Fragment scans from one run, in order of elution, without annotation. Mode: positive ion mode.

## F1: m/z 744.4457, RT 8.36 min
647.4703:100 648.4714:40 629.4594:10 649.4753:5 663.4424:5 309.2780:3 269.7192:3 650.4634:2 283.1178:2 173.1507:2 647.5646:2 742.5417:2 644.5165:2 643.5178:2 649.5696:2 181.0800:2 209.1296:2 649.1390:2 277.0993:2 340.2029:2 121.1013:2 288.1453:2

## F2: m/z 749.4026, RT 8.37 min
749.4072:100 629.4602:31 648.4734:16 630.4590:11 649.4715:7 631.4627:6 309.2771:5 239.0865:5 173.1523:5 747.6479:4 645.4573:4 746.6382:3 647.4689:3 669.5181:3 747.5505:3 664.4190:2 283.1102:2 233.1727:2 347.2763:2 424.3211:2 743.0580:2 747.4946:2

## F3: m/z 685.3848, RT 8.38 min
685.3898:100 603.4386:55 604.4437:28 177.0916:14 605.4505:11 387.2397:8 189.1130:7 241.1404:7 227.1261:7 241.2255:7 665.4692:6 228.1273:6 401.2272:6 664.4549:5 651.4814:5 669.4991:5 476.2679:5 93.0682:5 652.4982:5 668.4737:5 97.1122:4 135.0830:4

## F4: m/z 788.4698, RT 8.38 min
691.4973:100 692.4988:49 673.4865:12 693.4985:10 309.2739:6 707.4678:4 624.5452:4 709.4822:4 365.1330:4 179.1056:3 307.2611:3 785.5582:3 688.5430:3 687.5434:3 111.1203:3 404.2589:3 408.3570:3 219.1046:3 239.1488:3 309.2150:2 693.5773:2 163.0751:2

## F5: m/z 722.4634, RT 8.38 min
642.5114:100 643.5164:28 720.6349:15 283.2579:14 720.4865:13 234.1665:10 719.4662:10 415.3503:9 379.2505:9 284.2652:9 382.1173:8 625.4901:8 337.1053:8 647.4677:8 399.2895:7 615.3921:7 299.2901:7 377.2437:6 145.1216:6 381.1061:6 579.3643:6 141.1128:6

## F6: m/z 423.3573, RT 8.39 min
423.3604:100 205.1941:28 217.1945:22 133.0998:17 203.1780:17 259.2032:17 245.2233:17 231.2099:15 205.1559:15 219.1715:15 121.1011:13 179.1774:12 206.1928:12 119.0829:11 191.1804:11 299.2276:11 177.1637:10 337.1060:9 217.1589:9 147.1162:9 193.1585:9 245.1872:9

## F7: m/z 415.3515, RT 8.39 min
415.3554:100 395.3590:8 379.3276:7 401.2075:7 413.2629:7 253.1971:6 313.3083:6 123.1162:6 133.0999:6 397.3479:6 150.1351:6 161.1032:6 188.1136:6 107.0505:5 130.0698:5 181.1040:5 247.2469:5 273.1616:5 162.0940:5 285.2534:5 123.0761:5 127.1075:5

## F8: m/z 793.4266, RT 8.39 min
793.4323:100 673.4847:27 692.4949:11 674.4865:7 791.5549:5 309.2757:5 365.1406:5 691.4930:5 693.5021:4 675.4907:4 239.0844:4 237.0748:4 451.3351:3 585.4288:3 449.3271:3 790.5698:3 131.0080:2 361.2674:2 221.0718:2 553.4176:2 629.4540:2 630.4633:2

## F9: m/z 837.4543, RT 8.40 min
837.4611:100 717.5115:24 737.5353:17 736.5211:14 718.5114:7 371.1593:6 719.5213:6 757.5605:6 835.5477:5 231.1914:4 738.5239:4 241.1730:3 312.3061:3 735.5145:3 227.1284:3 253.9791:3 406.2360:3 153.0505:3 161.1360:3 173.1506:3 195.0647:3 271.2067:3

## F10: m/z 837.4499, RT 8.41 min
837.4617:100 717.5174:28 736.5261:16 718.5102:13 835.5639:12 737.5219:12 735.5327:8 507.2900:7 311.2952:6 337.0982:6 738.5439:6 137.0985:6 523.3583:6 449.3211:5 141.1105:5 239.0812:5 243.1284:5 394.0469:5 835.6271:5 108.0898:5 163.1487:5 378.2097:5

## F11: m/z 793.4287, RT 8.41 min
793.4331:100 673.4787:28 309.2798:9 674.4858:9 791.5409:8 693.4889:8 791.6666:7 337.1003:7 692.4941:7 107.0855:6 365.1352:5 366.1435:5 791.4908:5 351.2091:4 243.1277:4 401.2187:4 177.0574:4 185.1423:4 790.6664:4 123.0762:4 497.3908:4 773.1484:4

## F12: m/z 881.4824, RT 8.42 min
881.4828:100 762.5404:26 780.5509:23 761.5361:22 779.5577:19 239.0759:12 750.4061:10 781.5602:9 878.5750:9 878.6139:9 310.2787:9 125.0982:8 865.5793:8 96.0902:8 505.3574:8 117.0681:7 311.2910:7 847.5240:7 177.0918:7 283.1487:7 565.4182:7 753.5551:7

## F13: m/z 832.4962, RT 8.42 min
735.5182:100 736.5250:70 737.5292:21 489.3521:18 829.5676:17 832.5074:12 399.2260:10 830.1058:10 365.1342:9 730.5796:9 117.0986:9 733.5697:9 490.3487:8 732.5782:8 332.1613:8 351.2185:7 762.5707:7 233.0695:7 717.7836:7 183.1378:7 233.1134:7 245.1849:7

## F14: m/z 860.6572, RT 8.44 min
860.6682:100 857.5297:9 844.6469:9 365.1311:9 133.0849:8 163.1107:8 265.1608:8 477.3478:6 489.3564:6 429.3817:6 857.6149:6 309.1907:5 191.1499:5 858.6315:5 107.0814:5 179.1216:5 804.5910:5 270.0784:5 525.3326:5 536.4642:5 103.0527:4 141.1081:4

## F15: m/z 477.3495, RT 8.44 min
477.3522:100 461.3439:6 443.3713:5 211.0979:4 103.0527:4 133.0985:4 162.1371:4 193.1618:4 213.1364:4 277.1953:4 137.1311:4 265.2191:4 473.5081:4 215.1584:4 233.1788:4 129.0674:3 239.1488:3 358.1943:3 113.1076:3 133.0779:3 150.9793:3 179.1030:3

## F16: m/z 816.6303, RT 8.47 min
816.6354:100 814.6224:16 477.3518:14 799.6180:11 223.0926:9 109.1030:7 413.2643:7 429.2360:6 772.4189:6 133.0819:6 368.1779:6 431.3161:6 227.1765:6 393.2162:6 425.2801:6 97.1000:5 160.1257:5 253.1023:5 253.2921:5 297.3089:5 337.2500:5 379.9052:5

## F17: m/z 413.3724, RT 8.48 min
413.3761:100 395.3659:73 396.3676:31 159.1157:20 411.3562:18 105.0687:12 397.3671:12 109.0614:11 213.1673:10 187.1467:9 165.1279:8 255.2050:8 275.2742:8 123.1137:7 161.1323:7 393.3553:7 142.0781:7 163.1126:7 247.2431:7 241.1936:7 288.2702:7 219.1739:7

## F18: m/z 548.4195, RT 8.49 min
548.4243:100 539.9083:42 540.4128:42 295.2259:36 542.3873:32 117.0914:28 231.1941:22 173.1526:22 115.1124:20 359.2562:15 270.2220:15 541.4088:14 542.8934:14 516.4934:13 539.4998:13 277.2174:12 533.4524:12 543.4032:12 175.1338:11 296.2384:10 269.7197:10 296.2947:10

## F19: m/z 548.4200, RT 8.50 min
548.4268:100 539.9099:72 540.4128:54 295.2235:50 542.3896:27 269.7172:26 115.1096:25 173.1513:24 533.4471:17 277.2142:17 243.1730:16 540.9085:16 272.1916:15 545.3652:14 542.8935:12 330.2344:12 545.4031:11 299.2469:10 541.4216:10 233.1706:10 369.2584:9 231.1926:9

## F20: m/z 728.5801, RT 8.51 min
728.5894:100 711.5581:17 337.1057:17 712.5616:10 133.0855:7 227.1270:7 338.1013:5 453.2390:5 725.5358:5 725.5973:5 386.3761:5 95.0511:5 402.2390:4 427.3368:4 137.1335:4 445.2427:4 549.5289:4 99.0458:4 115.1124:4 301.2161:4 107.0814:4 211.1384:4

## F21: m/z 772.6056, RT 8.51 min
772.6120:100 365.1375:25 755.5798:13 281.2217:13 142.0758:11 771.0770:11 153.0900:11 163.0784:11 400.3352:11 769.5428:11 329.2382:10 411.3615:10 227.2035:10 309.2023:10 378.2408:10 177.1078:10 371.2171:10 423.3010:10 531.3285:10 187.1035:9 205.1324:9 228.2055:9

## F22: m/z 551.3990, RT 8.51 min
551.4030:100 542.3929:70 540.4158:69 548.9291:45 295.2259:42 549.3748:40 549.4211:32 173.1499:29 548.4229:27 539.9130:26 174.1548:22 296.2299:21 540.9190:21 231.1956:19 311.2111:18 270.2192:16 542.8880:15 533.4553:15 259.2007:14 277.2154:14 549.8832:14 115.1115:13

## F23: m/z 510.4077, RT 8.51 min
211.1329:100 193.1203:21 133.1000:17 212.1315:16 493.4034:15 119.0860:14 221.1519:13 163.1088:12 175.1101:12 105.0666:12 508.4059:12 181.1175:10 125.0960:10 279.0887:10 123.0807:9 139.1149:9 226.1887:9 100.0515:9 194.1237:9 121.0598:9 104.0684:8 129.0719:8

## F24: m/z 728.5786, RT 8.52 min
728.5859:100 711.5592:24 337.0998:16 227.1252:9 338.1130:8 453.2466:8 725.5858:7 454.2436:6 712.5729:5 726.5157:5 125.0944:5 95.0815:4 522.3864:4 710.4953:4 133.0873:4 163.1111:4 521.3770:4 385.3699:3 164.1152:3 177.1093:3 726.5836:3 107.0859:3

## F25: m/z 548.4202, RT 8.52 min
548.4232:100 539.9111:59 540.4171:51 542.3835:30 270.2190:21 175.1334:18 295.2229:18 540.9185:16 117.0925:16 173.1529:16 541.4163:16 115.1115:13 269.7137:13 231.1953:11 251.1838:10 298.7365:10 542.8958:9 505.3576:8 543.3854:8 278.0832:8 295.1873:7 533.4501:7

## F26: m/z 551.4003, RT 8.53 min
551.4056:100 548.9282:94 548.4218:80 540.4125:75 539.9093:72 549.4307:60 115.1107:55 231.1935:46 173.1516:45 117.0895:37 540.9142:35 542.8948:28 175.1327:27 243.1769:26 549.3842:26 109.0988:25 272.1966:24 123.0432:23 542.3901:22 277.2159:22 269.1286:21 289.2379:21

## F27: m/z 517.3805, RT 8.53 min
517.3857:100 515.3649:26 233.1113:10 261.1456:10 475.3228:10 177.0918:9 113.0949:9 377.1975:8 115.0399:7 299.2593:7 481.3757:7 95.0446:7 105.0319:7 192.9934:7 350.9504:7 111.0785:6 243.2246:6 395.3584:6 470.8342:6 249.2582:6 481.4106:6 152.0733:6

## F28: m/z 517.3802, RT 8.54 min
517.3840:100 515.3690:16 261.1457:8 177.0898:8 234.1140:6 233.1126:5 341.3052:5 370.7346:4 107.9717:4 153.1195:4 219.0399:4 178.0869:3 195.1343:3 208.2106:3 221.1489:3 133.0978:3 152.0771:3 493.3357:3 151.0697:3 222.1582:3 247.2378:3 259.1734:3

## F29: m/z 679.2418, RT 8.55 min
365.1327:100 337.1032:55 366.1373:22 283.2596:18 667.5296:12 338.1067:10 677.4559:9 676.6067:7 383.1314:7 284.2677:6 676.4910:6 131.0832:5 367.1365:5 177.0919:5 677.6123:5 191.1075:5 215.1397:5 288.1758:5 178.9754:4 177.1263:4 209.1124:4 203.1383:4

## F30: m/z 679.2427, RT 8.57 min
365.1337:100 337.1029:63 283.2603:30 366.1367:22 338.1064:17 676.6013:14 677.4570:13 677.6132:10 677.5244:8 339.1104:8 284.2663:7 141.1135:5 264.0451:5 328.0796:5 676.4736:5 640.4155:5 109.0635:4 237.1332:4 618.4641:4 676.4849:4 133.1012:4 221.1134:4

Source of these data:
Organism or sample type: Homo sapiens
Instrument: maXis
Sample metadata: material: skin swab
Title: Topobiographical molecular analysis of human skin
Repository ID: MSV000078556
